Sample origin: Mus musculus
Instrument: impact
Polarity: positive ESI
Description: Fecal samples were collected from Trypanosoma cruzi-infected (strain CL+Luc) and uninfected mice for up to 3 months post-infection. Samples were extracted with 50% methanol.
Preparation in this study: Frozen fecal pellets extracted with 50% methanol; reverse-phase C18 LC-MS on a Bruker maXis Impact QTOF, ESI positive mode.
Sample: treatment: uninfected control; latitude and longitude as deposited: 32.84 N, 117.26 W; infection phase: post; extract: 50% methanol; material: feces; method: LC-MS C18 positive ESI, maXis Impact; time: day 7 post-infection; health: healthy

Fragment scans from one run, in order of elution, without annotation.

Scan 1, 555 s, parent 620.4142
m_z <- c(117.0945, 133.0894, 157.1247, 175.1362, 177.1155, 313.2009, 331.2103, 363.2033, 371.2441, 389.2522, 396.2426, 447.2933, 454.2853, 483.3085, 505.3362, 563.3766, 595.3655, 620.4109)
intensity <- c(111, 52, 64, 86, 47, 64, 86, 62, 60, 158, 48, 105, 49, 53, 145, 65, 54, 999)

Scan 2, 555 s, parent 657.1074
m_z <- c(99.0834, 115.0793, 117.0946, 157.1268, 175.1369, 233.1755, 331.2089, 363.1623, 389.2493, 447.2929, 505.3340, 563.3781, 653.3965, 653.7498, 654.0870, 654.4290, 654.7643, 655.4220)
intensity <- c(298, 325, 999, 361, 789, 245, 260, 311, 597, 496, 451, 469, 301, 360, 730, 631, 392, 278)

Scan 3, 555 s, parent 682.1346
m_z <- c(87.0503, 99.0854, 115.0787, 117.0948, 133.0887, 157.1258, 175.1362, 177.1155, 233.1758, 389.2530, 419.2621, 447.2938, 505.3242, 678.7805, 679.1162, 679.4503, 679.9402, 680.4527)
intensity <- c(457, 384, 559, 999, 575, 511, 931, 512, 463, 417, 342, 611, 330, 579, 658, 891, 330, 396)

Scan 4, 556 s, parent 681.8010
m_z <- c(87.0492, 89.0636, 99.0839, 115.0800, 117.0951, 133.0895, 157.1260, 175.1361, 177.1146, 233.1755, 389.2483, 447.2889, 477.3049, 505.3341, 563.3709, 678.7793, 679.1162, 679.4500)
intensity <- c(501, 287, 376, 350, 999, 546, 395, 645, 368, 305, 321, 347, 304, 347, 325, 312, 362, 485)

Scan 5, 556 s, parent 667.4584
m_z <- c(87.0488, 99.0853, 115.0792, 117.0943, 133.0891, 175.1356, 233.1770, 347.2062, 389.2505, 419.2599, 447.2698, 463.2847, 521.3317, 563.3667, 664.1003, 664.4389, 664.7716, 665.4152)
intensity <- c(607, 460, 450, 999, 364, 882, 449, 271, 440, 318, 384, 332, 266, 489, 351, 704, 400, 303)

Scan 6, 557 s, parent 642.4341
m_z <- c(99.0849, 103.0439, 115.0776, 117.0944, 175.1357, 233.1782, 377.1796, 389.2524, 447.2928, 505.3321, 563.3769, 609.3442, 620.4132, 621.4178, 639.4116, 639.7484, 640.4100, 640.9103)
intensity <- c(473, 319, 385, 928, 607, 525, 341, 892, 999, 512, 604, 366, 374, 367, 615, 464, 940, 481)

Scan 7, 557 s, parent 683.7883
m_z <- c(99.0840, 115.0797, 117.0944, 133.0901, 144.0813, 157.1264, 175.1353, 177.1138, 233.1770, 313.2006, 389.2502, 447.2911, 505.3333, 563.3785, 607.3951, 621.4159, 628.7653, 683.7856)
intensity <- c(80, 93, 161, 91, 54, 80, 100, 73, 73, 62, 70, 94, 88, 70, 57, 55, 58, 999)

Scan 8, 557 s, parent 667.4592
m_z <- c(87.0488, 89.0629, 99.0848, 115.0794, 117.0942, 133.0896, 157.1260, 175.1340, 177.1147, 233.1734, 313.2026, 389.2504, 391.2303, 447.2885, 477.3027, 505.3320, 637.4161, 664.4394)
intensity <- c(702, 389, 394, 440, 999, 516, 301, 607, 376, 315, 240, 408, 234, 430, 270, 338, 309, 503)

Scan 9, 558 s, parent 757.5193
m_z <- c(99.0845, 115.0796, 117.0944, 133.0892, 157.1061, 157.1237, 175.1358, 186.1274, 233.1768, 371.2419, 389.2506, 447.2924, 505.3343, 563.3759, 621.4193, 679.4592, 737.5021, 757.5192)
intensity <- c(50, 48, 165, 42, 53, 62, 116, 66, 73, 39, 116, 131, 109, 95, 101, 91, 70, 999)

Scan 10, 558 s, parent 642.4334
m_z <- c(87.0477, 99.0842, 117.0951, 133.0901, 157.1081, 175.1378, 233.1779, 377.1806, 389.2514, 447.2904, 505.3354, 563.3785, 621.4172, 639.4191, 639.7582, 640.0970, 640.4099, 640.9153)
intensity <- c(252, 338, 680, 343, 274, 495, 250, 353, 406, 501, 544, 310, 244, 868, 999, 581, 599, 299)

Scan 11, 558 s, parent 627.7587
m_z <- c(99.0842, 115.0796, 117.0950, 157.1245, 175.1359, 233.1793, 313.1995, 389.2501, 409.2682, 429.2782, 447.2960, 468.2859, 505.3344, 563.3730, 621.4122, 623.3668, 624.7453, 625.4230)
intensity <- c(275, 381, 999, 332, 957, 340, 333, 543, 270, 288, 777, 280, 467, 474, 473, 352, 513, 320)

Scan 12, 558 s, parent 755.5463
m_z <- c(87.0492, 99.0843, 115.0786, 117.0949, 157.1084, 157.1251, 175.1357, 186.1263, 233.1769, 331.2109, 389.2516, 447.2931, 505.3359, 563.3749, 621.4178, 679.4609, 737.5025, 752.1556)
intensity <- c(285, 310, 333, 999, 259, 402, 972, 340, 498, 200, 596, 784, 549, 545, 410, 457, 353, 221)

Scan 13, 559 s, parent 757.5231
m_z <- c(99.0845, 117.0948, 157.1066, 157.1252, 175.1361, 186.1261, 215.1481, 233.1778, 389.2522, 447.2932, 448.2973, 505.3347, 563.3777, 564.3797, 621.4195, 679.4598, 737.5007, 757.5202)
intensity <- c(45, 124, 34, 49, 101, 51, 37, 61, 97, 108, 32, 108, 98, 33, 88, 70, 57, 999)

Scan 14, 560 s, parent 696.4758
m_z <- c(87.0482, 115.0789, 117.0948, 175.1353, 233.1757, 389.2531, 447.2911, 505.3341, 563.3787, 621.4214, 655.3846, 679.4538, 692.7848, 693.1181, 693.4520, 693.7888, 694.1201, 696.4698)
intensity <- c(123, 122, 201, 210, 97, 152, 152, 149, 122, 94, 91, 116, 547, 999, 825, 351, 125, 104)

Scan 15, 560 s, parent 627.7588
m_z <- c(87.0481, 99.0845, 103.0432, 117.0936, 133.0911, 157.1259, 175.1364, 313.1998, 389.2515, 447.2914, 505.3323, 563.3802, 621.4219, 624.4077, 624.6541, 624.7486, 625.0828, 625.4142)
intensity <- c(226, 297, 228, 636, 258, 255, 371, 223, 480, 599, 336, 218, 336, 258, 229, 999, 780, 723)

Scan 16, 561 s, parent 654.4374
m_z <- c(87.0487, 99.0843, 115.0793, 117.0945, 133.0899, 157.1253, 175.1357, 233.1775, 313.1996, 331.2011, 349.1856, 389.2498, 447.2917, 505.3343, 563.3767, 621.4123, 651.4203, 654.4364)
intensity <- c(63, 68, 81, 169, 96, 84, 117, 51, 51, 62, 81, 123, 167, 141, 108, 81, 59, 999)

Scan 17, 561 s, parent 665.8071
m_z <- c(87.0484, 89.0651, 99.0860, 117.0953, 157.1257, 175.1362, 313.2008, 389.2512, 393.2104, 447.2933, 505.3348, 563.3751, 567.3395, 621.4214, 625.3766, 663.4335, 663.7662, 664.1033)
intensity <- c(167, 162, 165, 466, 196, 231, 187, 314, 226, 461, 360, 264, 180, 202, 190, 945, 999, 711)

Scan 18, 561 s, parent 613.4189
m_z <- c(108.0916, 115.0795, 117.0958, 157.1262, 175.1345, 313.1977, 389.2526, 429.2806, 446.2688, 447.2968, 448.2937, 475.2884, 505.3341, 563.3760, 610.0737, 610.4086, 611.3907, 611.8959)
intensity <- c(382, 399, 673, 305, 506, 312, 999, 312, 375, 837, 303, 349, 568, 607, 490, 793, 847, 464)

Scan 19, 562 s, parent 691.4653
m_z <- c(87.0484, 99.0849, 117.0947, 157.1252, 175.1351, 233.1763, 389.2476, 447.2927, 505.3345, 563.3754, 621.4211, 668.7795, 669.1085, 669.4349, 679.4589, 688.1163, 688.4435, 688.7814)
intensity <- c(795, 644, 999, 409, 567, 389, 325, 302, 463, 496, 306, 465, 351, 334, 344, 740, 612, 337)

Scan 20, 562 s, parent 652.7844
m_z <- c(89.0651, 99.0851, 117.0947, 133.0889, 175.1361, 233.1776, 313.1978, 349.1823, 389.2506, 407.2262, 447.2905, 448.2975, 505.3323, 563.3719, 621.4169, 639.3956, 649.4229, 649.7628)
intensity <- c(280, 294, 999, 375, 593, 511, 323, 376, 701, 307, 802, 273, 744, 616, 552, 347, 493, 428)

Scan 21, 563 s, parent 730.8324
m_z <- c(87.0485, 89.0646, 99.0848, 115.0789, 117.0946, 133.0894, 144.0807, 157.1254, 175.1356, 177.1142, 233.1767, 393.2104, 505.3319, 727.1432, 727.4776, 727.8069, 728.4963, 728.9978)
intensity <- c(382, 334, 519, 447, 999, 592, 270, 320, 568, 327, 342, 276, 360, 265, 651, 384, 370, 263)

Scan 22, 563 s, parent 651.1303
m_z <- c(117.0947, 175.1364, 233.1773, 349.1868, 371.2402, 389.2511, 447.2899, 465.2655, 505.3301, 563.3741, 621.4144, 639.3929, 647.7262, 648.0621, 648.6923, 648.7579, 649.0921, 649.4260)
intensity <- c(462, 430, 197, 208, 195, 508, 400, 158, 451, 325, 264, 258, 263, 306, 219, 966, 999, 791)

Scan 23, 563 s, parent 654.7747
m_z <- c(117.0944, 133.0910, 175.1355, 233.1764, 313.2006, 331.2101, 349.1833, 389.2500, 418.2544, 447.2899, 476.2978, 505.3330, 534.3389, 563.3735, 621.4183, 622.4221, 639.3979, 654.7688)
intensity <- c(184, 81, 121, 77, 80, 93, 96, 209, 77, 247, 74, 221, 79, 129, 147, 84, 86, 999)

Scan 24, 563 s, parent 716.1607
m_z <- c(87.0491, 99.0847, 115.0790, 117.0951, 133.0891, 144.0785, 157.1257, 175.1355, 177.1155, 233.1760, 419.2597, 449.2722, 637.4122, 695.4521, 712.8055, 713.1329, 713.4703, 713.7944)
intensity <- c(438, 436, 259, 999, 593, 262, 376, 735, 291, 423, 230, 247, 293, 245, 390, 504, 402, 225)

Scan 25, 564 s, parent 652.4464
m_z <- c(99.0853, 117.0940, 133.0889, 175.1355, 233.1779, 313.2006, 349.1832, 389.2482, 447.2908, 505.3322, 563.3718, 581.3509, 621.4163, 639.3902, 648.7505, 649.0914, 649.4241, 649.7560)
intensity <- c(295, 748, 257, 434, 281, 258, 264, 665, 794, 516, 449, 247, 415, 314, 290, 999, 993, 691)

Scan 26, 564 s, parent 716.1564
m_z <- c(87.0494, 89.0633, 99.0844, 115.0785, 117.0943, 133.0891, 157.1250, 175.1352, 177.1165, 233.1781, 389.2504, 505.3292, 637.4126, 667.4235, 712.4674, 712.8002, 713.1347, 713.4667)
intensity <- c(300, 307, 459, 269, 999, 599, 307, 718, 396, 257, 222, 285, 240, 230, 281, 427, 373, 225)

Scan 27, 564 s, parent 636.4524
m_z <- c(99.0845, 117.0945, 133.0900, 175.1357, 233.1767, 363.2018, 371.2434, 389.2515, 425.2659, 447.2915, 505.3316, 537.3228, 563.3746, 595.3674, 621.4163, 634.0826, 634.4125, 634.7520)
intensity <- c(264, 862, 304, 688, 276, 400, 271, 730, 290, 909, 546, 264, 440, 305, 514, 868, 999, 663)

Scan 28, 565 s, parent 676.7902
m_z <- c(115.0792, 117.0951, 157.1266, 175.1355, 389.2533, 447.2924, 505.3344, 563.3762, 621.4213, 654.1008, 654.4365, 673.4380, 673.7706, 673.9556, 674.1093, 674.2043, 674.4514, 674.7109)
intensity <- c(319, 810, 394, 653, 468, 564, 440, 413, 479, 355, 329, 556, 620, 579, 401, 646, 999, 364)

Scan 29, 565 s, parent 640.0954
m_z <- c(117.0947, 133.0888, 175.1349, 313.1972, 331.2083, 389.2506, 425.2621, 447.2921, 454.2845, 483.3082, 505.3351, 563.3747, 595.3644, 621.4176, 637.4297, 637.6776, 637.9318, 640.0940)
intensity <- c(184, 84, 118, 85, 77, 167, 85, 258, 89, 79, 197, 133, 76, 108, 121, 103, 87, 999)

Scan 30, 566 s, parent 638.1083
m_z <- c(117.0939, 157.1262, 175.1361, 233.1770, 331.2122, 363.1989, 371.2439, 389.2533, 421.2407, 447.2928, 505.3349, 563.3762, 595.3687, 621.4170, 634.4152, 634.7493, 635.0874, 635.4240)
intensity <- c(700, 352, 475, 306, 339, 393, 290, 861, 358, 999, 599, 608, 413, 470, 335, 717, 678, 396)
